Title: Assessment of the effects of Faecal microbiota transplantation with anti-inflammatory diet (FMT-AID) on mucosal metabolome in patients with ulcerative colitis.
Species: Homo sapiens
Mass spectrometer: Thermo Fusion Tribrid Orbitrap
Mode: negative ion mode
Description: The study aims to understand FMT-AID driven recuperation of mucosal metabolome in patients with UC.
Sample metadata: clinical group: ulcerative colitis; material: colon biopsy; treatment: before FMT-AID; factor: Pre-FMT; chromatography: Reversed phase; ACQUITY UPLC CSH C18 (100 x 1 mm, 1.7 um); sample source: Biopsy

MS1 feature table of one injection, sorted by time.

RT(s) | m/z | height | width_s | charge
560 | 429.250 | 1.9e4 | 11 | -
560 | 345.102 | 1.4e4 | 53 | -
560 | 384.149 | 1.2e4 | 80 | -
560 | 487.237 | 9.2e3 | 25 | -
560 | 188.951 | 8.9e3 | 9 | -
562 | 451.143 | 9.4e4 | 5 | -
562 | 315.197 | 6.0e4 | 7 | -
562 | 269.140 | 5.3e4 | 11 | -
562 | 658.173 | 5.3e4 | 7 | -
562 | 293.180 | 4.0e4 | 28 | -
562 | 682.150 | 3.6e4 | 7 | -
562 | 91.013 | 3.1e4 | 23 | -
562 | 728.156 | 3.1e4 | 7 | -
562 | 331.249 | 3.0e4 | 7 | -
562 | 415.217 | 2.5e4 | 9 | -
562 | 498.290 | 2.0e4 | 94 | -
562 | 409.223 | 1.8e4 | 11 | -
562 | 208.922 | 1.3e4 | 55 | -
562 | 269.176 | 1.2e4 | 11 | -
562 | 497.295 | 9.8e3 | 25 | -
562 | 414.232 | 8.9e3 | 14 | -
564 | 301.202 | 9.2e4 | 9 | -
564 | 187.007 | 5.0e4 | 98 | -
564 | 209.082 | 3.6e4 | 9 | -
564 | 233.118 | 3.6e4 | 10 | -
564 | 90.994 | 3.5e4 | 37 | -
564 | 238.072 | 1.6e4 | 16 | -
566 | 451.270 | 7.3e4 | 9 | 1
566 | 405.265 | 7.3e4 | 11 | -
566 | 327.218 | 6.1e4 | 21 | 1
566 | 421.221 | 3.3e4 | 7 | -
566 | 267.160 | 2.7e4 | 27 | -
566 | 355.249 | 2.6e4 | 14 | -
566 | 172.958 | 2.3e4 | 28 | -
566 | 218.963 | 1.9e4 | 27 | -
566 | 389.210 | 1.7e4 | 7 | -
566 | 467.240 | 1.6e4 | 7 | -
566 | 285.171 | 9.6e3 | 30 | -
566 | 115.907 | 8.7e3 | 23 | -
567 | 229.045 | 4.3e4 | 7 | -
567 | 223.134 | 3.6e4 | 7 | -
567 | 185.118 | 2.0e4 | 11 | -
567 | 307.155 | 1.7e4 | 25 | -
567 | 239.060 | 1.4e4 | 20 | -
569 | 464.277 | 7.8e4 | 9 | -
569 | 394.296 | 7.3e4 | 7 | -
569 | 686.421 | 5.8e4 | 9 | 1
569 | 700.437 | 5.1e4 | 9 | 1
569 | 714.452 | 2.5e4 | 9 | -
569 | 130.947 | 1.3e4 | 32 | -
569 | 450.260 | 9.6e3 | 7 | -
569 | 112.988 | 9.6e3 | 43 | -
569 | 116.931 | 8.7e3 | 9 | -
571 | 191.108 | 8.3e4 | 9 | -
571 | 256.192 | 7.4e4 | 7 | -
571 | 420.270 | 5.5e4 | 7 | -
571 | 504.202 | 3.4e4 | 9 | -
571 | 672.406 | 2.7e4 | 7 | -
571 | 640.401 | 2.2e4 | 9 | -
571 | 215.165 | 2.1e4 | 9 | -
571 | 486.228 | 1.2e4 | 7 | -
571 | 263.129 | 1.2e4 | 9 | -
573 | 315.181 | 5.8e4 | 7 | -
573 | 311.186 | 4.4e4 | 11 | -
573 | 464.315 | 3.5e4 | 50 | -
573 | 211.134 | 3.4e4 | 11 | -
573 | 702.486 | 2.3e4 | 7 | -
573 | 331.192 | 1.8e4 | 11 | -
573 | 130.929 | 1.4e4 | 32 | -
573 | 568.386 | 1.2e4 | 14 | -
573 | 101.941 | 1.1e4 | 78 | -
573 | 130.960 | 1.1e4 | 50 | -
575 | 377.158 | 7.2e4 | 7 | -
575 | 704.338 | 3.0e4 | 14 | -
575 | 426.226 | 2.6e4 | 80 | -
575 | 311.150 | 1.2e4 | 7 | -
576 | 221.155 | 9.6e4 | 7 | -
576 | 210.077 | 8.1e4 | 7 | -
576 | 329.153 | 5.4e4 | 7 | -
576 | 355.176 | 5.0e4 | 7 | -
576 | 558.334 | 4.9e4 | 18 | 1
576 | 195.139 | 3.7e4 | 7 | -
576 | 337.166 | 3.3e4 | 13 | -
576 | 393.102 | 2.7e4 | 14 | -
576 | 506.325 | 2.6e4 | 28 | -
576 | 356.171 | 2.0e4 | 7 | -
576 | 397.260 | 1.7e4 | 20 | -
576 | 299.187 | 1.6e4 | 34 | -
576 | 640.293 | 1.6e4 | 18 | -
576 | 279.160 | 1.5e4 | 14 | -
576 | 508.341 | 1.4e4 | 21 | -
576 | 698.320 | 1.3e4 | 13 | -
576 | 180.900 | 9.7e3 | 7 | -
576 | 325.195 | 9.6e3 | 11 | -
578 | 315.197 | 8.4e4 | 5 | -
578 | 173.539 | 6.8e4 | 14 | -
578 | 401.195 | 5.7e4 | 7 | -
578 | 325.202 | 3.3e4 | 9 | -
578 | 369.184 | 2.5e4 | 7 | -
578 | 469.227 | 2.2e4 | 103 | -
578 | 251.129 | 2.1e4 | 9 | -
578 | 654.309 | 1.8e4 | 20 | -
578 | 338.234 | 1.7e4 | 11 | -
578 | 377.234 | 1.5e4 | 18 | -
578 | 209.155 | 1.5e4 | 9 | -
578 | 339.182 | 1.4e4 | 7 | -
578 | 245.176 | 1.3e4 | 9 | -
578 | 487.238 | 1.3e4 | 12 | -
578 | 585.352 | 9.7e3 | 11 | -
580 | 169.123 | 7.7e4 | 7 | -
580 | 215.129 | 7.2e4 | 7 | -
580 | 473.252 | 5.0e4 | 7 | -
580 | 255.160 | 3.5e4 | 14 | -
580 | 613.301 | 2.4e4 | 9 | -
580 | 207.012 | 1.7e4 | 144 | -
580 | 392.208 | 1.5e4 | 34 | -
580 | 475.164 | 1.4e4 | 9 | -
580 | 456.161 | 1.2e4 | 7 | -
580 | 511.304 | 1.2e4 | 16 | -
580 | 394.175 | 9.9e3 | 21 | -
580 | 499.292 | 9.2e3 | 11 | -
580 | 380.160 | 8.8e3 | 9 | -
580 | 397.061 | 8.7e3 | 20 | -
580 | 90.996 | 8.0e3 | 18 | -
582 | 379.249 | 7.2e4 | 9 | 1
582 | 458.240 | 6.1e4 | 7 | -
582 | 395.221 | 4.4e4 | 14 | -
582 | 224.093 | 2.9e4 | 7 | -
582 | 283.243 | 2.7e4 | 23 | -
582 | 427.158 | 2.1e4 | 18 | -
582 | 363.210 | 2.0e4 | 25 | -
582 | 287.187 | 1.9e4 | 11 | -
582 | 457.191 | 1.8e4 | 11 | -
582 | 518.287 | 1.7e4 | 21 | -
582 | 112.999 | 1.3e4 | 18 | -
583 | 425.302 | 4.6e4 | 11 | -
583 | 397.187 | 4.3e4 | 9 | -
583 | 179.071 | 2.7e4 | 14 | -
583 | 381.265 | 2.6e4 | 12 | -
583 | 236.093 | 2.5e4 | 7 | -
583 | 610.268 | 2.0e4 | 25 | -
583 | 247.170 | 2.0e4 | 16 | -
583 | 295.155 | 1.6e4 | 14 | -
583 | 357.265 | 1.5e4 | 7 | -
583 | 326.234 | 1.4e4 | 11 | -
583 | 297.171 | 1.4e4 | 51 | -
583 | 355.167 | 1.3e4 | 52 | -
583 | 100.935 | 1.1e4 | 27 | -
585 | 229.181 | 2.6e4 | 9 | -
585 | 329.197 | 1.1e4 | 14 | -
587 | 173.538 | 6.1e4 | 16 | -
587 | 480.422 | 2.6e4 | 23 | -
587 | 173.118 | 1.6e4 | 23 | -
587 | 201.113 | 1.0e4 | 21 | -
589 | 249.150 | 8.0e4 | 7 | -
589 | 91.013 | 3.3e4 | 61 | -
589 | 480.428 | 2.9e4 | 14 | -
589 | 213.150 | 2.8e4 | 11 | -
589 | 432.161 | 2.7e4 | 27 | -
589 | 351.181 | 2.0e4 | 14 | -
589 | 480.183 | 1.2e4 | 16 | -
589 | 257.140 | 9.3e3 | 11 | -
591 | 580.235 | 4.9e4 | 23 | 1
591 | 451.164 | 4.3e4 | 28 | 1
591 | 215.165 | 4.3e4 | 7 | -
591 | 961.628 | 3.1e4 | 16 | 1
591 | 249.113 | 2.6e4 | 14 | -
591 | 448.156 | 2.5e4 | 20 | -
591 | 193.100 | 1.9e4 | 41 | -
591 | 120.077 | 1.4e4 | 20 | -
591 | 417.214 | 1.4e4 | 21 | -
591 | 423.275 | 1.3e4 | 7 | -
591 | 197.118 | 1.2e4 | 11 | -
591 | 265.108 | 1.0e4 | 9 | -
592 | 433.191 | 8.3e4 | 23 | -
592 | 267.124 | 7.9e4 | 7 | -
592 | 690.396 | 6.5e4 | 18 | 1
592 | 490.166 | 6.5e4 | 23 | 1
592 | 480.330 | 4.6e4 | 27 | 1
592 | 616.285 | 3.8e4 | 27 | 1
592 | 422.132 | 3.5e4 | 18 | -
592 | 303.243 | 3.4e4 | 23 | -
592 | 311.186 | 3.3e4 | 7 | -
592 | 401.164 | 1.6e4 | 20 | -
592 | 501.178 | 1.4e4 | 20 | -
592 | 709.399 | 1.3e4 | 12 | -
592 | 691.425 | 1.3e4 | 11 | -
592 | 538.268 | 1.2e4 | 18 | -
592 | 424.129 | 1.2e4 | 12 | -
594 | 257.176 | 7.2e4 | 12 | -
594 | 267.114 | 6.9e4 | 7 | -
594 | 241.145 | 6.6e4 | 12 | -
594 | 480.289 | 5.0e4 | 25 | -
594 | 349.238 | 4.1e4 | 21 | -
594 | 607.474 | 3.7e4 | 18 | 1
594 | 469.365 | 3.4e4 | 7 | -
594 | 480.194 | 3.0e4 | 21 | -
594 | 439.208 | 3.0e4 | 20 | -
594 | 259.192 | 3.0e4 | 9 | -
594 | 480.336 | 2.9e4 | 21 | -
